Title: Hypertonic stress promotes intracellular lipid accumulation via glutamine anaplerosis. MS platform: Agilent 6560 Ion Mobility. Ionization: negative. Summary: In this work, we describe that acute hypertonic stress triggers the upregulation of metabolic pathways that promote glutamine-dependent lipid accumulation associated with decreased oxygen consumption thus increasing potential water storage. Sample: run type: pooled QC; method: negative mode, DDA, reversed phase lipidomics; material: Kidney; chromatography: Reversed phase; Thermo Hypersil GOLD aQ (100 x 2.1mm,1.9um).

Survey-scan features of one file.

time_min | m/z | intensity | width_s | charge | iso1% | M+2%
15.74 | 623.031 | 3.4e3 | 10 | - | - | -
15.75 | 281.000 | 4.3e3 | 14 | - | - | -
15.75 | 355.015 | 4.2e3 | 16 | - | - | -
15.75 | 721.040 | 3.9e3 | 16 | - | - | -
15.75 | 335.002 | 3.4e3 | 13 | - | - | -
15.75 | 533.018 | 3.4e3 | 4 | - | - | -
15.75 | 273.011 | 3.3e3 | 8 | - | - | -
15.75 | 503.019 | 3.3e3 | 14 | - | - | -
15.75 | 511.022 | 3.3e3 | 9 | - | - | -
15.76 | 771.635 | 5.0e3 | 8 | - | - | -
15.76 | 308.999 | 4.8e3 | 27 | - | - | -
15.76 | 244.986 | 4.0e3 | 15 | - | - | -
15.76 | 301.002 | 3.6e3 | 9 | - | - | -
15.76 | 477.019 | 3.6e3 | 26 | - | - | -
15.76 | 439.013 | 3.6e3 | 12 | - | - | -
15.76 | 499.016 | 3.4e3 | 8 | - | - | -
15.78 | 652.624 | 9.8e3 | 6 | 1 | 48 | -
15.78 | 433.011 | 4.5e3 | 23 | - | - | -
15.78 | 411.012 | 3.5e3 | 23 | - | - | -
15.78 | 481.011 | 3.5e3 | 18 | - | - | -
15.78 | 599.027 | 3.3e3 | 9 | - | - | -
15.79 | 313.079 | 8.7e3 | 6 | - | - | -
15.79 | 165.040 | 6.6e3 | 7 | - | - | -
15.79 | 875.663 | 4.3e3 | 21 | - | - | -
15.79 | 435.013 | 4.2e3 | 38 | - | - | -
15.79 | 304.999 | 4.0e3 | 8 | - | - | -
15.79 | 339.007 | 3.9e3 | 37 | - | - | -
15.79 | 423.011 | 3.8e3 | 22 | - | - | -
15.79 | 643.025 | 3.7e3 | 5 | - | - | -
15.79 | 517.018 | 3.7e3 | 31 | - | - | -
15.79 | 226.997 | 3.5e3 | 12 | - | - | -
15.80 | 914.667 | 5.5e3 | 14 | - | - | -
15.80 | 1166.768 | 5.0e3 | 21 | - | - | -
15.80 | 505.018 | 4.0e3 | 38 | - | - | -
15.80 | 633.034 | 3.8e3 | 37 | - | - | -
15.80 | 429.009 | 3.7e3 | 8 | - | - | -
15.80 | 1469.362 | 3.6e3 | 4 | 1 | 130 | -
15.80 | 421.188 | 3.5e3 | 54 | - | - | -
15.80 | 467.020 | 3.5e3 | 9 | - | - | -
15.80 | 844.948 | 3.5e3 | 32 | - | - | -
15.80 | 581.026 | 3.4e3 | 17 | - | - | -
15.81 | 1191.780 | 8.9e3 | 21 | 1 | 82 | 32
15.81 | 983.731 | 7.4e3 | 9 | - | - | -
15.81 | 467.011 | 4.3e3 | 30 | - | - | -
15.81 | 926.713 | 4.3e3 | 10 | 1 | 76 | -
15.81 | 236.997 | 4.1e3 | 32 | - | - | -
15.81 | 230.988 | 3.8e3 | 19 | - | - | -
15.81 | 497.020 | 3.5e3 | 32 | - | - | -
15.81 | 697.039 | 3.5e3 | 36 | - | - | -
15.81 | 763.044 | 3.5e3 | 45 | - | - | -
15.81 | 709.040 | 3.5e3 | 33 | - | - | -
15.81 | 551.027 | 3.5e3 | 42 | - | - | -
15.83 | 761.736 | 6.5e3 | 10 | 1 | 58 | -
15.83 | 547.022 | 3.8e3 | 47 | - | - | -
15.83 | 451.016 | 3.6e3 | 14 | - | - | -
15.83 | 242.989 | 3.6e3 | 21 | - | - | -
15.83 | 473.013 | 3.4e3 | 17 | - | - | -
15.84 | 483.015 | 4.3e3 | 25 | - | - | -
15.84 | 661.032 | 4.1e3 | 32 | - | - | -
15.84 | 531.017 | 4.0e3 | 13 | - | - | -
15.84 | 527.023 | 3.6e3 | 27 | - | - | -
15.84 | 757.048 | 3.6e3 | 10 | - | - | -
15.84 | 509.021 | 3.6e3 | 25 | - | - | -
15.84 | 683.039 | 3.5e3 | 23 | - | - | -
15.84 | 659.035 | 3.5e3 | 45 | - | - | -
15.85 | 896.675 | 9.4e3 | 26 | 1 | 65 | -
15.85 | 964.700 | 4.4e3 | 10 | - | - | -
15.85 | 579.025 | 4.1e3 | 37 | - | - | -
15.85 | 433.014 | 3.9e3 | 29 | - | - | -
15.85 | 537.022 | 3.7e3 | 47 | - | - | -
15.85 | 651.034 | 3.6e3 | 15 | - | - | -
15.85 | 269.001 | 3.6e3 | 15 | - | - | -
15.85 | 703.044 | 3.5e3 | 16 | - | - | -
15.85 | 495.025 | 3.5e3 | 7 | - | - | -
15.85 | 725.042 | 3.4e3 | 37 | - | - | -
15.85 | 565.027 | 3.3e3 | 18 | - | - | -
15.86 | 313.005 | 4.2e3 | 15 | - | - | -
15.86 | 380.999 | 4.1e3 | 8 | - | - | -
15.86 | 529.024 | 4.1e3 | 9 | - | - | -
15.86 | 952.737 | 4.1e3 | 11 | 1 | 73 | -
15.86 | 601.032 | 4.1e3 | 37 | - | - | -
15.86 | 323.008 | 4.0e3 | 10 | - | - | -
15.86 | 204.990 | 3.7e3 | 38 | - | - | -
15.86 | 605.030 | 3.5e3 | 27 | - | - | -
15.86 | 499.021 | 3.5e3 | 15 | - | - | -
15.86 | 665.035 | 3.4e3 | 8 | - | - | -
15.86 | 525.024 | 3.3e3 | 29 | - | - | -
15.86 | 264.992 | 3.3e3 | 5 | - | - | -
15.88 | 1165.764 | 7.8e3 | 19 | - | - | -
15.88 | 1035.764 | 6.5e3 | 13 | 1 | 68 | -
15.88 | 1012.772 | 5.8e3 | 11 | 1 | 68 | -
15.88 | 830.594 | 5.8e3 | 41 | - | - | -
15.88 | 405.014 | 4.4e3 | 57 | - | - | -
15.88 | 357.003 | 4.0e3 | 12 | - | - | -
15.88 | 369.002 | 4.0e3 | 38 | - | - | -
15.88 | 244.992 | 3.7e3 | 5 | - | - | -
15.88 | 355.009 | 3.6e3 | 8 | - | - | -
15.88 | 739.043 | 3.5e3 | 31 | - | - | -
15.88 | 637.035 | 3.5e3 | 30 | - | - | -
15.88 | 677.035 | 3.4e3 | 17 | - | - | -
